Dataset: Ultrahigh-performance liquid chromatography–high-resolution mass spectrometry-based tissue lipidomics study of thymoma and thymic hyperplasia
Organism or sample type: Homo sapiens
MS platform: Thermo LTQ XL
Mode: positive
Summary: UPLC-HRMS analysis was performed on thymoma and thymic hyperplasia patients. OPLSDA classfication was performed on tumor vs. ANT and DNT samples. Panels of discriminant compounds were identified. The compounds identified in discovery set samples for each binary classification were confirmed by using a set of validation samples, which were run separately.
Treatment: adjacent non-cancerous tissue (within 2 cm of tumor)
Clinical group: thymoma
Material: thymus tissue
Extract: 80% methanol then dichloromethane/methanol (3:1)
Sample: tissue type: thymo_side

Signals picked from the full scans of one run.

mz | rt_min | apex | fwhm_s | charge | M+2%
228.149 | 12.96 | 6.1e3 | 53 | - | -
824.649 | 12.98 | 2.0e4 | 20 | 1 | -
221.060 | 12.98 | 1.6e4 | 126 | - | -
812.613 | 13.01 | 1.6e4 | 19 | 1 | -
804.644 | 13.03 | 1.1e4 | 20 | 1 | -
174.160 | 13.07 | 8.7e4 | 6 | - | -
460.267 | 13.07 | 8.9e3 | 129 | - | -
141.113 | 13.09 | 1.7e4 | 108 | - | -
716.615 | 13.09 | 6.8e3 | 16 | 1 | -
104.106 | 13.10 | 2.8e4 | 128 | - | -
607.611 | 13.10 | 1.5e4 | 27 | - | -
212.149 | 13.10 | 9.5e3 | 92 | - | -
761.651 | 13.12 | 3.8e4 | 18 | 1 | 10
530.527 | 13.12 | 9.6e3 | 28 | 1 | -
116.143 | 13.14 | 4.6e4 | 24 | - | -
100.111 | 13.16 | 2.3e4 | 109 | - | -
608.614 | 13.18 | 6.1e3 | 27 | - | -
111.091 | 13.20 | 2.4e4 | 130 | - | -
250.956 | 13.21 | 2.6e4 | 128 | - | -
845.605 | 13.21 | 9.9e3 | 29 | - | -
177.033 | 13.29 | 8.8e4 | 19 | - | -
324.216 | 13.29 | 3.8e4 | 90 | - | -
130.158 | 13.29 | 2.9e4 | 130 | - | -
122.096 | 13.29 | 8.5e3 | 102 | - | -
145.169 | 13.30 | 8.4e4 | 35 | 1 | -
813.682 | 13.30 | 7.4e4 | 20 | 1 | 9
117.138 | 13.30 | 6.3e4 | 87 | - | -
143.154 | 13.30 | 9.0e3 | 25 | - | -
139.122 | 13.30 | 8.2e3 | 59 | - | -
103.122 | 13.32 | 4.3e4 | 90 | - | -
831.692 | 13.32 | 3.7e4 | 21 | 1 | -
844.602 | 13.32 | 1.8e4 | 65 | - | -
819.590 | 13.32 | 1.2e4 | 56 | - | -
762.215 | 13.39 | 2.4e4 | 10 | - | -
818.587 | 13.45 | 2.9e4 | 52 | - | -
786.250 | 13.45 | 2.7e4 | 18 | 1 | 52
776.613 | 13.45 | 7.1e3 | 22 | 1 | -
177.033 | 13.47 | 8.6e4 | 22 | - | -
302.305 | 13.47 | 1.3e4 | 131 | - | -
196.762 | 13.47 | 7.2e3 | 8 | - | -
117.138 | 13.48 | 6.1e4 | 46 | - | -
115.122 | 13.48 | 2.7e4 | 125 | - | -
763.213 | 13.48 | 7.7e3 | 21 | 1 | -
274.274 | 13.50 | 3.6e4 | 134 | - | -
125.107 | 13.50 | 2.6e4 | 127 | - | -
110.059 | 13.50 | 1.8e4 | 140 | - | -
240.180 | 13.50 | 6.6e3 | 113 | - | -
119.089 | 13.50 | 6.2e3 | 51 | - | -
171.149 | 13.52 | 4.8e4 | 148 | 1 | -
150.112 | 13.54 | 8.4e3 | 104 | - | -
802.629 | 13.56 | 2.7e4 | 23 | 1 | -
116.106 | 13.56 | 8.6e3 | 131 | - | -
116.081 | 13.58 | 7.2e3 | 57 | - | -
196.759 | 13.58 | 6.3e3 | 7 | - | -
825.680 | 13.59 | 8.3e3 | 30 | - | -
195.122 | 13.61 | 1.6e4 | 133 | - | -
866.659 | 13.67 | 9.6e3 | 22 | 1 | -
294.981 | 13.67 | 7.0e3 | 68 | - | -
850.665 | 13.78 | 2.2e4 | 18 | 1 | 15
614.569 | 13.79 | 1.8e4 | 13 | 1 | -
151.096 | 13.81 | 8.6e3 | 6 | - | -
829.675 | 13.83 | 7.4e3 | 29 | 1 | -
792.668 | 13.85 | 1.1e4 | 26 | - | -
690.601 | 13.86 | 4.5e4 | 11 | 1 | 9
586.538 | 13.86 | 1.1e4 | 13 | 1 | -
530.345 | 13.88 | 1.9e4 | 121 | 1 | -
782.604 | 13.90 | 5.6e4 | 14 | 1 | 10
662.570 | 13.92 | 6.9e4 | 10 | 1 | 6
824.650 | 13.92 | 3.7e4 | 13 | 1 | -
480.306 | 13.92 | 1.5e4 | 10 | - | -
762.599 | 13.93 | 5.5e4 | 11 | 1 | 9
617.509 | 13.93 | 2.5e4 | 10 | 1 | -
665.490 | 13.93 | 1.1e4 | 8 | - | -
764.637 | 13.93 | 8.9e3 | 27 | 1 | -
730.571 | 13.95 | 8.8e3 | 18 | 1 | -
876.682 | 13.97 | 7.9e4 | 10 | 1 | -
818.683 | 13.97 | 1.1e4 | 22 | 1 | -
196.758 | 13.97 | 8.8e3 | 11 | - | -
633.483 | 13.97 | 8.8e3 | 10 | 1 | -
330.336 | 13.99 | 3.2e4 | 134 | - | -
790.652 | 13.99 | 9.8e3 | 12 | - | -
384.346 | 14.00 | 7.5e4 | 31 | 1 | -
359.370 | 14.00 | 6.8e3 | 43 | - | -
643.524 | 14.02 | 2.2e4 | 9 | 1 | 11
544.455 | 14.02 | 1.6e4 | 24 | - | -
922.768 | 14.02 | 7.3e3 | 16 | - | -
659.498 | 14.04 | 1.0e4 | 8 | 1 | -
358.367 | 14.06 | 3.7e4 | 96 | - | -
488.392 | 14.06 | 8.4e3 | 36 | - | -
1134.784 | 14.07 | 2.8e4 | 9 | 1 | 31
948.783 | 14.07 | 2.2e4 | 19 | 1 | -
1151.811 | 14.07 | 1.0e4 | 9 | 1 | -
656.580 | 14.07 | 9.6e3 | 27 | - | -
572.486 | 14.07 | 9.1e3 | 30 | 1 | -
552.569 | 14.07 | 9.1e3 | 8 | - | -
267.982 | 14.07 | 6.8e3 | 17 | - | -
826.665 | 14.11 | 3.1e4 | 17 | 1 | 16
976.814 | 14.11 | 1.3e4 | 11 | 1 | 22
760.582 | 14.11 | 1.1e4 | 13 | 1 | -
516.424 | 14.12 | 2.0e4 | 29 | - | -
651.673 | 14.14 | 1.2e4 | 6 | - | -
974.798 | 14.14 | 9.0e3 | 14 | - | -
1156.164 | 14.14 | 8.2e3 | 6 | 1 | 27
824.612 | 14.14 | 7.2e3 | 9 | 1 | -
708.509 | 14.16 | 3.6e4 | 30 | 1 | -
596.595 | 14.16 | 1.3e4 | 21 | - | -
1125.795 | 14.16 | 9.3e3 | 7 | 1 | -
800.652 | 14.17 | 5.0e4 | 9 | 1 | 15
1108.768 | 14.17 | 3.3e4 | 7 | 1 | 20
692.616 | 14.17 | 2.1e4 | 6 | 1 | -
946.767 | 14.17 | 7.8e3 | 15 | 1 | -
664.585 | 14.19 | 4.2e4 | 7 | 1 | -
196.758 | 14.19 | 8.5e3 | 6 | - | -
975.802 | 14.19 | 6.7e3 | 14 | - | -
675.674 | 14.21 | 1.7e4 | 6 | 1 | -
852.681 | 14.23 | 6.5e4 | 8 | 1 | 14
630.616 | 14.23 | 5.4e4 | 7 | 1 | 7
688.606 | 14.24 | 8.2e3 | 14 | - | -
951.630 | 14.24 | 7.5e3 | 10 | 1 | -
883.645 | 14.26 | 7.4e4 | 9 | 1 | 13
813.766 | 14.26 | 4.1e4 | 9 | 1 | 20
814.609 | 14.26 | 2.6e4 | 7 | 1 | -
813.578 | 14.26 | 2.6e4 | 8 | 1 | -
827.164 | 14.26 | 7.9e3 | 8 | - | -
813.330 | 14.26 | 6.2e3 | 8 | - | -
814.730 | 14.27 | 4.8e4 | 8 | 1 | -
825.658 | 14.27 | 2.9e4 | 7 | 2 | -
732.589 | 14.27 | 2.9e4 | 9 | 1 | -
814.802 | 14.27 | 1.3e4 | 4 | 1 | -
203.549 | 14.27 | 1.3e4 | 7 | - | -
273.493 | 14.27 | 1.1e4 | 13 | - | -
813.448 | 14.27 | 1.0e4 | 8 | 2 | -
814.862 | 14.27 | 9.9e3 | 7 | 1 | -
813.401 | 14.27 | 9.4e3 | 7 | 2 | -
813.383 | 14.27 | 9.3e3 | 7 | 2 | -
813.963 | 14.27 | 8.6e3 | 6 | 1 | -
198.649 | 14.27 | 8.4e3 | 24 | - | -
814.876 | 14.27 | 8.3e3 | 7 | - | -
893.677 | 14.27 | 7.6e3 | 9 | - | -
812.690 | 14.27 | 7.4e3 | 7 | - | -
814.038 | 14.27 | 7.0e3 | 7 | 2 | -
833.155 | 14.27 | 6.6e3 | 8 | - | -
814.664 | 14.29 | 7.9e4 | 8 | 1 | -
814.719 | 14.29 | 5.2e4 | 9 | 1 | -
203.424 | 14.29 | 2.4e4 | 11 | 2 | -
851.636 | 14.29 | 1.9e4 | 8 | 1 | -
813.427 | 14.29 | 1.4e4 | 10 | 2 | -
813.440 | 14.29 | 1.2e4 | 10 | 3 | -
203.674 | 14.29 | 1.2e4 | 14 | - | -
814.852 | 14.29 | 1.0e4 | 10 | 1 | -
813.337 | 14.29 | 7.6e3 | 7 | - | -
814.939 | 14.29 | 7.6e3 | 6 | - | -
814.894 | 14.29 | 7.4e3 | 8 | - | -
813.365 | 14.29 | 6.8e3 | 12 | 2 | -
814.912 | 14.29 | 6.6e3 | 8 | - | -
813.242 | 14.29 | 6.6e3 | 7 | - | -
972.731 | 14.31 | 4.7e4 | 8 | 1 | 22
813.418 | 14.31 | 9.4e3 | 8 | 2 | -
814.025 | 14.31 | 9.1e3 | 6 | 2 | -
813.409 | 14.31 | 8.5e3 | 9 | 2 | -
813.317 | 14.31 | 7.8e3 | 8 | - | -
813.392 | 14.31 | 7.7e3 | 9 | 2 | -
816.386 | 14.31 | 6.7e3 | 9 | 1 | -
813.227 | 14.31 | 6.4e3 | 8 | - | -
815.072 | 14.31 | 6.1e3 | 5 | - | -
892.675 | 14.32 | 1.7e4 | 7 | - | -
813.453 | 14.32 | 9.9e3 | 6 | 2 | -
786.601 | 14.32 | 9.2e3 | 8 | - | -
813.354 | 14.32 | 7.0e3 | 10 | 2 | -
813.977 | 14.32 | 6.7e3 | 10 | 1 | -
817.691 | 14.34 | 2.7e4 | 10 | - | -
813.163 | 14.34 | 1.4e4 | 6 | 3 | -
198.651 | 14.34 | 1.1e4 | 12 | - | -
794.595 | 14.34 | 7.3e3 | 11 | - | -
429.335 | 14.34 | 6.6e3 | 9 | - | -
842.659 | 14.35 | 3.8e4 | 19 | 1 | -
196.759 | 14.35 | 1.8e4 | 15 | - | -
196.920 | 14.35 | 1.6e4 | 9 | - | -
799.645 | 14.35 | 1.0e4 | 7 | - | -
200.132 | 14.35 | 8.3e3 | 8 | - | -
632.632 | 14.37 | 5.2e4 | 8 | 1 | -
594.580 | 14.37 | 2.5e4 | 8 | 1 | -
813.777 | 14.37 | 1.1e4 | 4 | - | -
813.820 | 14.37 | 1.1e4 | 10 | - | -
787.434 | 14.37 | 9.9e3 | 7 | 3 | -
557.538 | 14.37 | 8.6e3 | 9 | - | -
825.619 | 14.37 | 7.9e3 | 8 | - | -
197.170 | 14.37 | 7.8e3 | 9 | - | -
478.497 | 14.37 | 7.1e3 | 5 | - | -
787.406 | 14.37 | 6.5e3 | 5 | - | -
814.794 | 14.37 | 6.2e3 | 7 | - | -
809.649 | 14.38 | 6.7e4 | 8 | 1 | 10
857.629 | 14.38 | 4.7e4 | 9 | 1 | -
647.457 | 14.38 | 4.2e4 | 9 | 1 | -
812.655 | 14.38 | 1.7e4 | 10 | 2 | -
283.741 | 14.38 | 1.5e4 | 25 | - | -
866.660 | 14.38 | 1.3e4 | 7 | 1 | -
198.656 | 14.38 | 9.4e3 | 13 | - | -
794.606 | 14.38 | 6.6e3 | 11 | - | -
787.709 | 14.40 | 6.3e4 | 8 | 1 | 13
787.645 | 14.40 | 6.1e4 | 7 | - | -
787.699 | 14.40 | 5.7e4 | 9 | 1 | 14
787.736 | 14.40 | 3.3e4 | 9 | 1 | 17
946.715 | 14.40 | 2.2e4 | 9 | 1 | 18
691.669 | 14.40 | 1.9e4 | 10 | 1 | -
787.540 | 14.40 | 1.3e4 | 8 | 1 | -
800.148 | 14.40 | 1.0e4 | 9 | - | -
788.779 | 14.40 | 9.6e3 | 6 | - | -
787.360 | 14.40 | 6.3e3 | 5 | 2 | -
813.656 | 14.43 | 3.8e4 | 8 | - | -
198.653 | 14.43 | 9.1e3 | 5 | - | -
494.563 | 14.43 | 8.8e3 | 20 | - | -
602.586 | 14.43 | 8.2e3 | 9 | 1 | -
604.600 | 14.45 | 9.7e3 | 8 | 1 | -
878.696 | 14.45 | 7.8e3 | 9 | 1 | -
925.615 | 14.45 | 7.1e3 | 10 | - | -
665.654 | 14.46 | 4.5e4 | 6 | 1 | -
896.709 | 14.46 | 3.9e4 | 7 | 1 | 16
868.675 | 14.46 | 2.2e4 | 8 | 1 | 19
240.268 | 14.46 | 1.8e4 | 13 | - | -
771.637 | 14.46 | 8.3e3 | 6 | 1 | -
504.512 | 14.48 | 8.2e4 | 11 | 1 | 10
924.740 | 14.48 | 3.3e4 | 6 | 1 | 27
814.663 | 14.48 | 2.3e4 | 4 | - | -
521.538 | 14.48 | 1.3e4 | 9 | 1 | -
547.554 | 14.50 | 6.2e3 | 18 | - | -
530.528 | 14.51 | 4.2e4 | 17 | - | -
531.522 | 14.51 | 2.4e4 | 6 | 1 | -
622.612 | 14.51 | 1.1e4 | 11 | 1 | -
752.638 | 14.51 | 9.3e3 | 18 | 1 | -
972.784 | 14.51 | 7.1e3 | 28 | - | -
698.253 | 14.53 | 4.4e4 | 12 | 1 | 28
505.507 | 14.53 | 2.8e4 | 5 | 1 | -
956.788 | 14.53 | 1.9e4 | 12 | 1 | -
928.757 | 14.53 | 1.5e4 | 13 | - | -
266.284 | 14.53 | 1.3e4 | 15 | - | -
658.622 | 14.53 | 7.1e3 | 19 | - | -
429.404 | 14.54 | 6.1e4 | 39 | - | -
648.627 | 14.54 | 6.0e4 | 9 | 1 | -
311.013 | 14.54 | 5.5e4 | 136 | - | -
800.614 | 14.54 | 3.8e4 | 7 | 1 | -
113.107 | 14.54 | 1.8e4 | 37 | - | -
780.669 | 14.54 | 1.1e4 | 13 | - | -
778.653 | 14.54 | 1.0e4 | 14 | 1 | -
902.695 | 14.54 | 7.4e3 | 7 | 1 | -
832.660 | 14.54 | 7.4e3 | 6 | 1 | -
654.564 | 14.54 | 6.8e3 | 21 | - | -
828.700 | 14.56 | 5.8e4 | 21 | - | -
708.612 | 14.56 | 5.7e4 | 6 | 1 | -
777.779 | 14.56 | 4.4e4 | 9 | 1 | 11
680.580 | 14.56 | 4.2e4 | 7 | 1 | -
544.455 | 14.56 | 2.1e4 | 18 | 1 | -
855.736 | 14.56 | 1.0e4 | 6 | 1 | -
639.648 | 14.56 | 7.4e3 | 6 | - | -
936.782 | 14.56 | 6.6e3 | 12 | 1 | -
665.664 | 14.58 | 3.3e4 | 8 | 1 | -
522.595 | 14.58 | 2.4e4 | 22 | - | -
803.794 | 14.58 | 2.2e4 | 16 | 1 | 20
952.815 | 14.58 | 1.2e4 | 17 | - | -
196.756 | 14.58 | 9.5e3 | 5 | - | -
620.607 | 14.59 | 3.7e4 | 6 | 1 | -
824.613 | 14.59 | 2.5e4 | 6 | 1 | -
706.595 | 14.59 | 2.1e4 | 7 | 1 | -
990.829 | 14.59 | 1.1e4 | 14 | 1 | -
806.684 | 14.59 | 1.1e4 | 13 | - | -
115.122 | 14.59 | 1.0e4 | 41 | - | -
954.772 | 14.59 | 7.9e3 | 20 | 1 | -
963.801 | 14.59 | 7.3e3 | 15 | 1 | -
734.627 | 14.61 | 2.8e4 | 6 | 1 | 9
924.783 | 14.61 | 2.0e4 | 13 | 1 | 22
637.658 | 14.61 | 1.1e4 | 7 | - | -
718.595 | 14.61 | 8.2e3 | 28 | - | -
1122.785 | 14.61 | 7.9e3 | 8 | 1 | -
198.647 | 14.61 | 7.3e3 | 46 | - | -
908.767 | 14.63 | 5.4e4 | 7 | 1 | 18
592.601 | 14.63 | 3.0e4 | 6 | 1 | -
740.637 | 14.63 | 8.9e3 | 21 | 1 | -
953.817 | 14.63 | 8.7e3 | 14 | 1 | -
635.642 | 14.64 | 2.5e4 | 17 | 1 | -
845.698 | 14.64 | 2.1e4 | 6 | 1 | 18
880.736 | 14.64 | 1.9e4 | 6 | 1 | 22
962.797 | 14.64 | 1.4e4 | 13 | - | -
531.531 | 14.64 | 1.3e4 | 17 | - | -
251.143 | 14.64 | 1.1e4 | 109 | - | -
506.527 | 14.64 | 9.7e3 | 7 | 1 | -
632.606 | 14.64 | 8.3e3 | 24 | - | -
885.661 | 14.64 | 8.1e3 | 6 | 1 | -
1018.748 | 14.64 | 7.1e3 | 13 | 1 | -
738.622 | 14.64 | 6.4e3 | 35 | - | -
794.685 | 14.66 | 6.1e4 | 9 | 1 | 11
766.654 | 14.66 | 5.8e4 | 10 | 1 | 15
660.638 | 14.66 | 2.6e4 | 28 | 1 | -
922.768 | 14.66 | 1.3e4 | 16 | 1 | -
523.598 | 14.66 | 9.1e3 | 26 | - | -
988.814 | 14.66 | 6.3e3 | 9 | - | -
268.300 | 14.68 | 4.6e4 | 8 | 1 | -
549.570 | 14.68 | 2.9e4 | 8 | 1 | -
872.633 | 14.68 | 8.9e3 | 13 | 1 | -
100.075 | 14.68 | 6.8e3 | 43 | - | -
978.829 | 14.69 | 1.4e4 | 15 | 1 | 29
861.269 | 14.69 | 1.4e4 | 6 | 1 | -
820.699 | 14.71 | 4.4e4 | 12 | 1 | -
792.669 | 14.71 | 3.6e4 | 14 | 1 | -
950.799 | 14.71 | 2.8e4 | 18 | 1 | -
572.486 | 14.71 | 1.4e4 | 19 | - | -
860.268 | 14.71 | 1.3e4 | 6 | - | -
558.559 | 14.71 | 9.2e3 | 10 | 1 | -
1072.795 | 14.73 | 6.8e3 | 15 | 1 | -
829.704 | 14.74 | 1.1e4 | 16 | - | -
1044.765 | 14.74 | 9.5e3 | 15 | 1 | -
802.714 | 14.74 | 9.4e3 | 8 | - | -
938.777 | 14.74 | 9.2e3 | 10 | 1 | -
977.817 | 14.74 | 8.7e3 | 19 | - | -
789.666 | 14.74 | 6.3e3 | 13 | - | -
871.644 | 14.76 | 1.8e4 | 8 | 1 | -
948.783 | 14.78 | 2.7e4 | 18 | 1 | -
823.663 | 14.78 | 1.9e4 | 8 | 1 | -
920.752 | 14.78 | 1.7e4 | 14 | 1 | -
608.595 | 14.78 | 1.1e4 | 7 | - | -
302.305 | 14.78 | 9.2e3 | 43 | - | -
551.629 | 14.78 | 7.5e3 | 29 | - | -
833.706 | 14.79 | 1.6e4 | 7 | 1 | -
680.478 | 14.81 | 4.2e4 | 33 | - | -
620.632 | 14.81 | 2.5e4 | 7 | 1 | -
776.650 | 14.81 | 2.1e4 | 8 | 1 | -
642.601 | 14.83 | 7.0e4 | 7 | 1 | 7
852.681 | 14.83 | 6.1e4 | 7 | 1 | -
828.682 | 14.83 | 3.5e4 | 5 | 1 | 17
974.798 | 14.83 | 1.8e4 | 19 | 1 | -
679.669 | 14.83 | 1.7e4 | 6 | 1 | -
946.767 | 14.83 | 1.6e4 | 17 | 1 | -
550.626 | 14.83 | 1.6e4 | 33 | - | -
904.712 | 14.83 | 1.1e4 | 8 | 1 | -
643.632 | 14.83 | 8.5e3 | 30 | - | -
656.580 | 14.84 | 2.5e4 | 27 | 1 | -
619.525 | 14.84 | 1.5e4 | 10 | 1 | -
802.663 | 14.84 | 1.4e4 | 14 | - | -
151.061 | 14.84 | 9.3e3 | 64 | - | -
708.510 | 14.86 | 6.3e4 | 34 | 1 | -
684.611 | 14.86 | 2.3e4 | 17 | - | -
250.956 | 14.86 | 2.1e4 | 118 | - | -
568.564 | 14.86 | 1.1e4 | 49 | - | -
628.549 | 14.86 | 1.1e4 | 54 | 1 | -
663.450 | 14.86 | 6.9e3 | 39 | - | -
1001.819 | 14.86 | 6.8e3 | 12 | - | -
934.793 | 14.86 | 6.6e3 | 11 | - | -
668.617 | 14.88 | 5.4e4 | 6 | 1 | 6
666.601 | 14.88 | 3.6e4 | 7 | 1 | -
694.631 | 14.88 | 1.1e4 | 7 | - | -
600.517 | 14.88 | 8.6e3 | 27 | 1 | -
645.540 | 14.88 | 8.5e3 | 7 | - | -
815.681 | 14.88 | 7.6e3 | 6 | - | -
1002.828 | 14.88 | 7.3e3 | 13 | 1 | -
876.725 | 14.88 | 7.3e3 | 11 | - | -
681.481 | 14.89 | 1.7e4 | 35 | - | -
111.091 | 14.89 | 1.3e4 | 35 | - | -
905.760 | 14.91 | 1.9e4 | 18 | - | -
903.744 | 14.91 | 1.2e4 | 21 | - | -
788.614 | 14.91 | 7.0e3 | 8 | - | -
1136.798 | 14.93 | 3.1e4 | 7 | 1 | 23
705.720 | 14.93 | 1.1e4 | 5 | 1 | -
1153.824 | 14.94 | 9.5e3 | 7 | 1 | -
580.601 | 14.94 | 8.7e3 | 6 | 1 | -
904.757 | 14.96 | 3.3e4 | 18 | - | -
798.679 | 14.96 | 2.2e4 | 7 | 1 | -
902.741 | 14.96 | 2.2e4 | 20 | - | -
790.557 | 14.96 | 1.3e4 | 24 | 1 | -
658.647 | 14.96 | 6.5e3 | 5 | - | -
103.111 | 14.97 | 7.5e4 | 61 | - | -
930.773 | 14.97 | 7.4e4 | 10 | 1 | -
932.789 | 14.97 | 5.3e4 | 12 | 1 | -
628.597 | 14.97 | 1.1e4 | 6 | 1 | -
679.707 | 14.97 | 1.1e4 | 5 | 1 | -
958.804 | 14.99 | 5.0e4 | 10 | 1 | 23
956.788 | 14.99 | 3.4e4 | 10 | 1 | -
992.845 | 14.99 | 8.9e3 | 17 | 1 | -
928.757 | 15.01 | 2.3e4 | 16 | 1 | -
964.813 | 15.01 | 1.1e4 | 15 | 1 | -
881.716 | 15.01 | 6.8e3 | 10 | - | -
640.621 | 15.01 | 6.4e3 | 49 | - | -
773.273 | 15.02 | 7.0e4 | 12 | 1 | -
940.793 | 15.02 | 4.8e4 | 15 | - | -
844.675 | 15.02 | 3.3e4 | 10 | 1 | 14
804.703 | 15.02 | 8.7e3 | 6 | - | -
144.065 | 15.02 | 8.3e3 | 48 | - | -
776.269 | 15.02 | 7.8e3 | 13 | - | -
223.148 | 15.02 | 6.4e3 | 73 | - | -
815.729 | 15.04 | 5.2e4 | 9 | 1 | 18
912.762 | 15.04 | 4.5e4 | 14 | 1 | -
974.746 | 15.04 | 2.7e4 | 6 | 1 | 19
894.691 | 15.04 | 1.2e4 | 8 | 1 | -
818.659 | 15.04 | 7.3e3 | 8 | 1 | 39
935.724 | 15.04 | 6.5e3 | 12 | - | -
815.664 | 15.06 | 5.4e4 | 7 | 1 | 20
815.648 | 15.06 | 2.7e4 | 5 | 1 | -
815.777 | 15.06 | 1.8e4 | 9 | 1 | -
815.610 | 15.06 | 1.0e4 | 8 | 1 | -
196.755 | 15.07 | 1.3e4 | 6 | - | -
827.675 | 15.07 | 1.2e4 | 8 | 2 | -
1047.783 | 15.07 | 8.2e3 | 11 | 1 | -
